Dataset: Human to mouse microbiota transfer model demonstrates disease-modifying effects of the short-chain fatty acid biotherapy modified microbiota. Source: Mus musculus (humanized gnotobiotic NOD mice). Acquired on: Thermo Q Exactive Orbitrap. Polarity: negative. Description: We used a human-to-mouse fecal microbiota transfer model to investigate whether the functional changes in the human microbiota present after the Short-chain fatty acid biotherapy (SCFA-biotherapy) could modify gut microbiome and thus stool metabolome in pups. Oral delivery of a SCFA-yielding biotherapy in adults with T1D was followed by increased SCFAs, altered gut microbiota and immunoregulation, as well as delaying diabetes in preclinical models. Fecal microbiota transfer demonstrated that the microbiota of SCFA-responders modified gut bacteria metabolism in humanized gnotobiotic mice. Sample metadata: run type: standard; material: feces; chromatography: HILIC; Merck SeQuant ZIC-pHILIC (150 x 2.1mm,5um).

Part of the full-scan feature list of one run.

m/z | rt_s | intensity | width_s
114.0195 | 36 | 4.0e4 | 5
210.0790 | 36 | 3.7e4 | 7
98.9667 | 41 | 8.7e4 | 4
107.0361 | 45 | 1.5e5 | 4
138.0672 | 45 | 4.6e4 | 7
145.0516 | 48 | 9.4e4 | 12
90.9712 | 61 | 1.0e5 | 131
87.0450 | 70 | 4.9e4 | 9
132.0566 | 76 | 8.1e4 | 7
107.0362 | 77 | 1.6e5 | 5
136.0515 | 77 | 8.7e4 | 6
145.0517 | 77 | 8.4e4 | 6
92.0253 | 77 | 5.9e4 | 5
138.0672 | 77 | 5.3e4 | 4
110.0358 | 77 | 5.2e4 | 4
133.0518 | 77 | 5.1e4 | 6
134.0359 | 77 | 4.8e4 | 8
186.0783 | 77 | 4.0e4 | 5
96.9882 | 85 | 3.3e4 | 102
87.0450 | 95 | 4.8e4 | 24
100.9880 | 99 | 3.7e4 | 42
107.0362 | 102 | 1.1e5 | 10
132.0566 | 102 | 7.1e4 | 19
92.0253 | 119 | 5.8e4 | 17
483.9467 | 121 | 3.4e4 | 186
107.0362 | 123 | 2.2e5 | 4
120.0566 | 123 | 2.2e5 | 4
134.0360 | 123 | 2.1e5 | 4
122.0359 | 123 | 2.0e5 | 4
171.0670 | 123 | 1.9e5 | 4
131.0360 | 123 | 1.9e5 | 4
133.0519 | 123 | 1.8e5 | 4
157.0511 | 123 | 1.7e5 | 4
136.0515 | 123 | 1.7e5 | 4
175.0623 | 123 | 1.6e5 | 4
147.0674 | 123 | 1.6e5 | 4
150.0671 | 123 | 1.5e5 | 4
159.0671 | 123 | 1.5e5 | 4
130.0410 | 123 | 1.5e5 | 4
118.0410 | 123 | 1.5e5 | 5
189.0779 | 123 | 1.4e5 | 6
124.0515 | 123 | 1.4e5 | 4
177.0782 | 123 | 1.3e5 | 6
123.0563 | 123 | 1.2e5 | 4
186.0783 | 123 | 1.2e5 | 4
162.0673 | 123 | 1.2e5 | 6
149.0468 | 123 | 1.1e5 | 6
138.0672 | 123 | 1.0e5 | 4
187.0617 | 123 | 9.4e4 | 4
121.0406 | 123 | 9.2e4 | 4
172.0626 | 123 | 9.1e4 | 7
190.0734 | 123 | 7.3e4 | 8
173.0829 | 123 | 7.3e4 | 4
198.0781 | 123 | 7.3e4 | 7
146.0721 | 123 | 7.1e4 | 7
173.0462 | 123 | 6.6e4 | 4
125.0355 | 123 | 6.6e4 | 5
119.0250 | 123 | 6.5e4 | 8
201.0775 | 123 | 6.4e4 | 4
144.0566 | 123 | 6.0e4 | 5
127.0512 | 123 | 4.9e4 | 5
107.0442 | 123 | 4.9e4 | 9
105.0457 | 123 | 4.7e4 | 10
185.0824 | 123 | 4.6e4 | 9
210.0792 | 123 | 4.5e4 | 8
143.0825 | 123 | 4.4e4 | 9
165.0781 | 123 | 4.0e4 | 10
199.0619 | 123 | 3.6e4 | 5
213.0889 | 123 | 3.4e4 | 6
185.0455 | 123 | 3.3e4 | 15
130.0409 | 144 | 4.5e4 | 12
118.0410 | 144 | 3.8e4 | 5
132.0566 | 145 | 9.4e4 | 6
98.9667 | 149 | 9.8e4 | 117
417.9748 | 149 | 5.0e4 | 185
121.0519 | 155 | 8.7e4 | 7
148.0516 | 155 | 5.5e4 | 6
99.0199 | 155 | 5.2e4 | 62
100.9880 | 156 | 3.8e4 | 10
220.9361 | 178 | 3.5e4 | 70
736.1365 | 182 | 1.4e5 | 14
91.0216 | 183 | 8.0e4 | 5
381.3730 | 188 | 7.4e4 | 11
737.1395 | 188 | 7.0e4 | 15
155.1078 | 188 | 3.9e4 | 6
441.2027 | 189 | 1.6e5 | 16
896.1981 | 189 | 5.5e4 | 8
381.2308 | 190 | 1.7e5 | 26
87.0450 | 190 | 6.9e4 | 97
135.9709 | 190 | 5.0e4 | 8
367.3574 | 191 | 1.4e5 | 18
463.1148 | 191 | 8.2e4 | 9
185.1054 | 191 | 7.8e4 | 105
395.3890 | 191 | 5.7e4 | 9
166.0614 | 192 | 2.1e5 | 5
173.0826 | 192 | 2.0e5 | 4
97.0406 | 192 | 1.6e5 | 4
445.0841 | 192 | 1.3e5 | 19
132.8677 | 192 | 1.2e5 | 9
99.0198 | 192 | 1.0e5 | 8
409.3106 | 192 | 9.5e4 | 4
353.3423 | 192 | 9.0e4 | 12
340.2030 | 193 | 2.0e5 | 23
593.1216 | 193 | 1.1e5 | 12
469.2835 | 193 | 6.2e4 | 9
198.9542 | 193 | 5.5e4 | 62
441.2522 | 194 | 2.2e5 | 19
283.2133 | 194 | 1.5e5 | 5
473.2815 | 194 | 8.0e4 | 13
699.4771 | 195 | 1.9e5 | 20
425.2578 | 195 | 1.2e5 | 11
373.0645 | 195 | 1.0e5 | 15
309.2801 | 196 | 1.6e5 | 24
396.2173 | 196 | 1.5e5 | 21
462.1163 | 196 | 1.5e5 | 10
425.3055 | 197 | 1.8e5 | 18
485.2788 | 197 | 1.3e5 | 18
389.1141 | 197 | 1.0e5 | 7
238.1277 | 197 | 1.0e5 | 6
387.0955 | 197 | 1.0e5 | 12
96.9598 | 197 | 8.0e4 | 20
150.0087 | 197 | 6.6e4 | 8
92.0652 | 197 | 5.8e4 | 10
339.3264 | 198 | 1.7e5 | 24
543.2241 | 198 | 1.2e5 | 16
446.0855 | 198 | 7.0e4 | 10
700.4800 | 199 | 1.2e5 | 17
239.0723 | 199 | 1.2e5 | 10
307.1580 | 199 | 9.4e4 | 5
242.0572 | 199 | 9.3e4 | 15
283.2386 | 200 | 1.9e5 | 7
315.0935 | 200 | 1.8e5 | 23
241.0387 | 200 | 1.5e5 | 13
167.0573 | 200 | 8.7e4 | 5
89.0428 | 201 | 1.9e5 | 32
398.3273 | 201 | 1.5e5 | 26
357.1041 | 201 | 1.3e5 | 13
337.3118 | 201 | 9.0e4 | 16
115.0397 | 201 | 7.9e4 | 5
270.2519 | 202 | 2.2e5 | 16
307.2279 | 202 | 2.1e5 | 22
337.2379 | 202 | 1.6e5 | 12
159.0666 | 202 | 1.1e5 | 5
89.0401 | 202 | 1.1e5 | 32
447.0625 | 203 | 1.5e5 | 27
227.1288 | 203 | 1.3e5 | 10
142.9170 | 203 | 8.5e4 | 16
200.9414 | 203 | 8.5e4 | 7
372.0658 | 204 | 1.5e5 | 35
167.0441 | 204 | 1.0e5 | 20
249.1496 | 205 | 1.9e5 | 39
221.0819 | 205 | 1.4e5 | 41
206.0466 | 205 | 1.0e5 | 8
490.3056 | 206 | 1.6e5 | 45
256.2505 | 206 | 1.5e5 | 9
155.1074 | 206 | 7.4e4 | 9
297.2797 | 207 | 1.6e5 | 23
270.1387 | 207 | 1.3e5 | 10
137.0354 | 207 | 1.2e5 | 27
209.0850 | 208 | 2.1e5 | 15
278.2209 | 208 | 2.1e5 | 20
248.0797 | 208 | 1.8e5 | 12
107.0362 | 208 | 1.3e5 | 11
333.2200 | 209 | 1.7e5 | 23
540.2987 | 209 | 1.3e5 | 15
407.2225 | 209 | 1.0e5 | 11
164.0352 | 209 | 9.2e4 | 15
277.1442 | 210 | 1.9e5 | 21
261.1369 | 210 | 1.3e5 | 38
134.8652 | 210 | 9.4e4 | 24
92.0654 | 210 | 8.5e4 | 41
252.0736 | 210 | 8.3e4 | 10
548.2657 | 211 | 1.4e5 | 24
241.0387 | 211 | 1.2e5 | 8
158.1266 | 211 | 8.2e4 | 5
296.2310 | 211 | 1.9e5 | 16
373.0440 | 211 | 1.8e5 | 29
288.1563 | 211 | 1.1e5 | 17
293.2115 | 212 | 1.9e5 | 21
239.2009 | 212 | 1.2e5 | 19
286.2728 | 212 | 1.0e5 | 10
315.1804 | 212 | 9.5e4 | 14
195.1390 | 213 | 1.9e5 | 11
280.2645 | 213 | 1.8e5 | 27
239.0723 | 213 | 1.3e5 | 8
144.9647 | 213 | 9.4e4 | 7
89.0242 | 213 | 6.6e4 | 7
301.1656 | 214 | 1.1e5 | 28
236.1737 | 215 | 1.3e5 | 14
283.1925 | 215 | 1.1e5 | 12
229.1809 | 215 | 1.0e5 | 13
313.1808 | 215 | 8.1e4 | 8
295.1817 | 216 | 1.9e5 | 17
264.1604 | 216 | 1.5e5 | 37
168.0195 | 216 | 1.4e5 | 24
354.1709 | 216 | 1.4e5 | 12
304.2368 | 216 | 1.4e5 | 13
377.1580 | 216 | 1.2e5 | 8
222.1134 | 216 | 1.2e5 | 7
588.2570 | 216 | 1.1e5 | 9
